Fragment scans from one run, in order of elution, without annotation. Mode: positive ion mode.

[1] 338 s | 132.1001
86.0933	66
87.0972	11
92.9422	2
95.9408	7
104.0060	3
112.0275	4
113.9606	14
126.9949	4
132.1000	100

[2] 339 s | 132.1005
84.0143	6
86.0934	100
87.0951	7
88.9525	7
90.9025	9
92.8950	5
100.9408	5
102.9467	5
112.0273	18
113.9600	18
114.0052	4
120.0591	8
126.9901	5
132.0996	69

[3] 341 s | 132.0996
75.0051	9
86.0936	100
87.0952	10
103.0216	8
113.9588	4
129.0856	4
132.0992	97

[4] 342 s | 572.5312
110.0667	9
131.0013	16
149.0100	13
190.9546	10
209.9636	11
245.9343	12
249.8993	11
254.9755	10
285.0960	10
300.0650	12
331.2249	10
375.3966	11
441.4708	10
499.0515	12
513.7930	11
526.5062	100
527.0129	31
535.5191	10

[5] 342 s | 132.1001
86.0938	100
93.0149	3
98.9674	5
112.0259	6
113.9578	11
114.9602	3
119.0373	6
120.0150	6
121.0363	10
121.9658	6
132.1019	69

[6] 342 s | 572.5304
126.9611	8
131.0011	17
141.9609	8
223.0512	9
247.9279	14
299.2020	10
314.0470	11
319.9334	9
392.9850	11
395.1219	9
498.4813	8
515.1863	10
526.5089	100
527.0051	40
528.8973	13
532.0249	10
549.5000	9
565.9506	11

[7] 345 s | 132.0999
86.0930	91
87.0923	11
104.0054	5
111.0181	7
114.9634	6
121.9572	2
122.0196	6
132.0990	100

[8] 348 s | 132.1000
78.9888	7
86.0931	85
90.9012	4
103.9531	4
112.0255	5
113.9621	7
114.9650	5
118.9996	6
119.0312	8
121.0324	9
132.0992	100

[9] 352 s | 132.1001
86.0932	73
90.9365	3
100.0120	5
108.9142	4
112.0249	10
113.9607	7
119.0107	3
121.0320	4
129.0266	4
132.0996	100

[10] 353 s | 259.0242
131.0014	44
149.0081	21
149.0786	9
166.9800	9
183.1332	12
184.9866	48
186.9841	11
189.0128	15
193.9931	10
195.0084	9
202.9982	40
214.9940	10
219.0239	9
223.0201	10
223.0497	100
239.1583	17
241.0516	9
259.0210	27

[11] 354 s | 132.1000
82.9780	4
86.0929	100
112.0243	18
117.0466	6
120.9577	4
121.0353	9
132.0986	94

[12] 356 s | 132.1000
86.0937	97
87.0942	4
88.0107	3
90.9753	6
112.0270	13
122.0164	7
132.1000	100

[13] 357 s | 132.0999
86.0936	100
90.9465	9
113.9621	6
115.9610	4
116.9810	7
120.0268	6
121.9669	4
126.9940	4
129.0319	8
132.0991	54

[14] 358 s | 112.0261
78.9944	8
88.0209	8
90.0155	10
91.0273	7
97.0118	12
98.0137	9
102.0243	10
103.0232	18
107.0195	17
109.0125	8
110.0151	6
112.0255	100

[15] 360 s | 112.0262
75.0079	18
84.0146	18
86.9999	7
88.0219	11
88.9510	5
90.0176	10
92.9982	5
93.0184	34
94.0183	19
97.0250	7
98.0089	11
99.0196	15
100.0160	7
106.0214	4
107.0211	8
112.0257	100

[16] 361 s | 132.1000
75.0068	4
86.0931	100
87.0975	4
88.0131	5
90.8988	3
90.9441	4
92.8986	4
106.0240	5
112.0249	11
113.9585	3
114.9629	3
115.9540	4
118.0314	6
121.0291	5
122.0191	4
126.9981	4
132.1011	76

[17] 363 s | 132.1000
86.0934	100
87.0982	3
108.9131	6
112.0263	14
113.9567	11
114.0714	4
122.0211	4
132.1006	85

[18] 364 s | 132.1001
86.0566	4
86.0942	97
90.9005	3
112.0257	10
113.9606	8
120.0283	4
121.0318	4
124.0129	5
132.1005	100

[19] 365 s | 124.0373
78.0321	3
80.0421	3
111.0241	3
113.9599	6
124.0373	100

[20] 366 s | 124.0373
80.0462	5
84.9578	4
111.0071	4
113.9628	3
124.0369	100

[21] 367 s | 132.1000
86.0927	75
90.9416	4
92.9300	3
112.0257	6
113.9612	12
121.0270	5
132.0997	100

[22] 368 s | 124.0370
83.0579	5
99.9441	3
105.0216	5
112.0367	4
124.0373	100

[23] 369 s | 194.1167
107.0409	5
112.9866	7
135.0415	24
136.0495	5
137.0935	8
148.9880	8
149.0088	8
166.9941	8
177.0867	6
178.0321	6
179.9908	6
187.8760	6
188.9028	6
192.1240	5
194.1141	100

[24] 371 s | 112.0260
75.0076	10
84.0123	19
88.0012	6
93.0175	24
96.0566	9
97.0079	8
98.0194	8
100.0094	8
100.9400	7
101.0058	3
107.0199	7
109.0239	10
112.0257	100

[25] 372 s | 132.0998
82.9810	3
86.0935	55
87.0958	6
93.0160	3
98.0130	3
113.9626	13
121.0306	8
132.0998	100

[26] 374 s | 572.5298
139.0072	11
149.0050	11
164.9847	10
167.0205	16
188.9613	11
239.0456	11
250.9079	16
329.1978	12
329.9691	10
428.7126	18
489.5007	12
497.9956	11
526.5033	100
528.5460	11
535.5027	13
544.5263	20
545.9581	15
555.5312	11

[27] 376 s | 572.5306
114.0700	8
131.0002	9
149.0116	14
206.0217	7
362.9859	8
373.0598	10
377.1252	8
381.1202	9
402.1187	12
482.9601	7
526.4548	13
526.5024	100
527.0056	33
527.1981	9
527.5195	9
528.1968	7
540.5157	8
552.4985	8

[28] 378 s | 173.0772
87.0296	7
95.0452	7
121.0021	6
126.9249	8
130.0588	6
130.9630	7
132.0052	14
133.9210	6
148.9789	6
149.9015	12
149.9406	34
150.0119	19
151.9404	12
152.1354	6
158.0266	10
173.0755	100

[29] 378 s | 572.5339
130.9987	11
131.0425	9
219.0195	8
246.9247	8
294.0114	9
312.9064	8
339.2210	16
342.0810	8
402.0634	8
420.1165	8
429.2089	9
474.2474	11
476.5164	12
485.0166	9
507.4955	8
526.5023	100
526.9984	22
545.9655	16

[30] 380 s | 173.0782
90.9008	12
108.9864	9
112.9848	8
113.9616	12
115.0707	8
131.9235	7
132.0081	18
132.9335	16
137.9609	9
146.9304	6
149.9417	10
150.0104	34
167.9712	11
173.0787	100

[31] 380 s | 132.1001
84.0302	3
86.0928	55
91.9030	3
94.0237	5
108.0183	4
112.0264	6
112.9887	2
113.9599	11
119.0025	4
120.0236	8
122.0219	4
132.0993	100

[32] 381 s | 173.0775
84.9571	11
102.9649	9
130.0609	12
130.9834	11
131.9288	29
131.9994	23
132.1011	15
132.8855	6
133.9263	11
137.9668	11
149.9391	19
150.0147	34
150.9686	8
151.9386	8
159.0624	8
173.0763	100

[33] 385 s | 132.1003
86.0936	96
93.0194	3
112.0255	5
113.9627	9
122.0177	3
132.1001	100

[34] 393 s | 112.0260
74.9982	6
80.0045	6
84.0123	11
87.0580	7
88.0050	5
88.9475	5
90.9440	3
92.8906	7
93.0177	22
97.0085	12
98.0040	4
99.0166	17
100.1007	9
100.9955	6
106.0229	5
109.0345	11
112.0266	100

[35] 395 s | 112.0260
93.0163	48
93.0508	10
97.0080	11
98.0055	19
99.0183	37
107.0121	11
108.0281	16
112.0252	100

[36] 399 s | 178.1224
116.0234	18
119.0468	29
125.0271	8
130.9960	8
149.0099	35
152.1068	8
166.0583	9
167.0239	14
178.1195	100

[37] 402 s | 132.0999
86.0938	78
87.0955	4
88.0130	4
97.9877	4
112.0254	10
113.9624	4
119.0287	11
132.1003	100

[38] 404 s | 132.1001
86.0935	100
87.0953	4
90.8984	7
90.9430	5
97.0112	5
112.0260	6
113.9534	3
120.0233	2
121.0311	6
132.0996	83

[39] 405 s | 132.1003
86.0933	70
111.9627	2
112.0249	11
115.9635	5
120.0249	4
121.0310	4
132.0985	100

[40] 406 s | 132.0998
86.0940	55
112.0278	12
113.9615	5
116.9797	3
121.0186	4
121.9646	4
123.0254	3
132.1007	100

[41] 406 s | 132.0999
86.0924	100
87.0992	6
90.8987	4
110.0240	5
112.0186	5
113.9623	5
114.0892	4
120.0228	12
132.0997	70

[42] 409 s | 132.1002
86.0932	100
87.0956	4
90.9419	7
93.0176	8
98.0205	8
112.0268	7
113.9635	11
121.0327	3
132.1016	90

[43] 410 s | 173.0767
84.9590	9
110.9732	7
130.0602	8
131.9275	15
150.0006	9
153.9572	7
155.9737	21
167.9521	11
173.0760	100

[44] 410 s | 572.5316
130.9986	18
149.0113	14
155.9947	12
164.9792	16
232.9375	14
339.9383	15
365.9969	35
372.1118	13
387.4653	13
433.3991	15
452.0866	18
482.1700	15
526.5067	100
526.5842	22
527.0197	62
543.4910	16
547.4464	14
565.9531	15

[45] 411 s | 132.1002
86.0930	100
87.0950	7
90.9447	5
99.0220	7
112.0273	14
120.0261	5
121.9615	5
123.0005	5
132.0988	81

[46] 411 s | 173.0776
114.9630	7
115.0360	8
119.0852	8
131.0436	8
131.9236	10
132.0080	14
136.0764	7
142.9521	9
146.9785	8
148.9771	6
149.0015	6
149.9339	17
149.9616	6
150.0143	50
153.9565	12
156.9751	7
167.9548	15
173.0745	100

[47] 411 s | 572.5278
88.8921	17
130.9978	28
133.0714	16
145.0612	15
167.0296	15
171.0157	13
175.9877	13
252.9766	23
337.2112	16
424.4714	13
424.8762	12
431.6909	12
451.4880	25
526.5060	100
526.9600	21
527.5080	16
531.5120	13
541.3011	14

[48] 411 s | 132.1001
86.0935	100
101.0069	5
113.9648	9
121.0280	6
132.0998	99

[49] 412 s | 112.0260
80.0067	5
82.9760	3
84.0149	6
88.0209	13
88.9980	4
93.0168	14
98.0036	5
102.0185	4
105.0277	7
107.0206	5
108.0209	4
108.9576	4
112.0272	100

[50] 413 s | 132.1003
86.0932	100
87.0948	3
90.9480	4
93.0191	4
112.0283	4
122.0214	5
132.0999	99

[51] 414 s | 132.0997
86.0599	4
86.0937	98
87.0976	11
90.9727	4
98.9740	3
113.9618	5
115.9609	3
116.9999	6
118.9038	3
121.0314	6
121.9619	4
132.1002	100

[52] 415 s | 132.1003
86.0206	4
86.0935	100
88.0034	5
113.9620	7
120.0155	4
132.1001	92

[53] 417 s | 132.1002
76.8727	9
86.0941	100
108.9109	4
112.9851	6
113.9605	8
121.0358	8
132.1001	96

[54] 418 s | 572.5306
130.9990	16
169.0137	9
202.8711	10
265.0026	13
328.9248	9
382.1539	9
426.7528	10
429.9832	10
442.4842	9
451.0275	10
451.4960	10
509.2675	11
526.5067	100
526.5653	10
527.0089	47
535.5060	26
536.9862	10
543.5049	10

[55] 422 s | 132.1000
85.0608	6
86.0933	74
86.1182	3
90.9006	8
97.0108	5
98.9718	9
112.0278	9
115.0717	4
132.1001	100

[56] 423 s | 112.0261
75.0071	7
86.0356	8
88.9474	12
93.0164	14
97.0051	5
97.0220	17
97.9997	8
100.0122	14
101.0073	6
106.0133	12
107.0361	8
110.0146	9
112.0261	100

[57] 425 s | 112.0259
84.0125	12
88.0014	7
90.0131	19
93.0185	19
95.0145	10
97.0139	10
98.0042	6
100.9432	7
112.0267	100

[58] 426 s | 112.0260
84.0136	7
89.0052	13
90.0110	9
90.9451	5
93.0176	39
98.0166	22
99.0194	13
100.0104	18
107.0179	14
109.0153	6
112.0260	100

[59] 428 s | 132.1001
86.0936	100
87.0981	4
92.8981	5
93.0177	3
98.0152	5
113.9609	8
118.0268	4
122.0206	7
126.9069	2
132.0999	76

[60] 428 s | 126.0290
84.0415	12
84.9583	100
93.0190	13
115.0251	9
126.0272	5

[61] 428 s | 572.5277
130.9971	16
231.0816	13
236.9943	12
244.0832	13
254.8978	25
297.9507	18
395.3735	15
408.7690	13
414.1678	15
501.5225	12
513.2212	12
526.5049	100
528.0038	13
531.6945	15
535.5038	23
540.0109	22
565.9664	19
570.3226	14

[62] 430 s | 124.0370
74.9314	5
113.9607	7
122.0551	3
124.0378	100

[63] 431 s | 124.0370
80.0458	2
90.9443	3
113.9614	2
124.0369	100

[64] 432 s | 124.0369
84.9573	2
90.9463	3
99.9454	2
104.9810	3
112.9418	3
113.9625	3
114.0254	4
124.0368	100

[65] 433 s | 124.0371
80.0460	11
113.9649	6
124.0373	100

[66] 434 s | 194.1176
80.9469	10
118.9418	6
134.9767	7
135.0423	40
151.9431	8
166.0120	11
175.0954	6
177.0040	7
178.0967	5
194.1149	100

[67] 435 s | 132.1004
86.0930	80
87.0911	4
93.0161	5
97.0239	5
113.9638	11
114.9500	2
115.9644	3
132.1001	100

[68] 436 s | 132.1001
75.0237	6
86.0929	99
88.0085	5
111.0115	5
112.0267	5
113.9627	3
115.0704	4
118.9965	2
132.0993	100

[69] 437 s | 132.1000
86.0929	100
87.0969	10
88.9685	3
97.0085	3
98.9729	4
113.9634	4
114.0875	3
132.1001	87

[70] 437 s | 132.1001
86.0937	81
87.0940	2
90.9034	3
100.9405	4
112.9638	6
121.0293	6
132.1005	100

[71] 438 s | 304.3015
91.0515	82
152.0496	70
173.0836	65
212.2300	65
224.0479	55
247.1678	65
276.9854	55
277.1176	45
297.8554	42
302.3023	100

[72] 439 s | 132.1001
85.9374	3
85.9858	3
86.0932	90
87.0976	5
88.0733	3
92.8992	3
98.9710	3
112.0249	3
113.9581	3
116.0641	2
121.9644	4
132.0998	100

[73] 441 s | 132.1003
86.0938	72
87.9985	8
88.9979	6
89.0081	8
92.8962	4
92.9497	5
112.0264	13
115.9643	7
121.9698	8
132.0991	100

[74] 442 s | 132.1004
86.0938	78
87.0966	4
103.0209	5
112.0279	4
113.9616	8
123.9634	2
132.0996	100

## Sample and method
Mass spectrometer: maXis
Study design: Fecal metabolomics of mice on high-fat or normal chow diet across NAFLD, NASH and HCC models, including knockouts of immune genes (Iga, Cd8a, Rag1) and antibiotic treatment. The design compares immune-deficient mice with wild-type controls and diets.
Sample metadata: method: reverse phase C18, ESI positive, maXis Impact HD; run type: blank
Title: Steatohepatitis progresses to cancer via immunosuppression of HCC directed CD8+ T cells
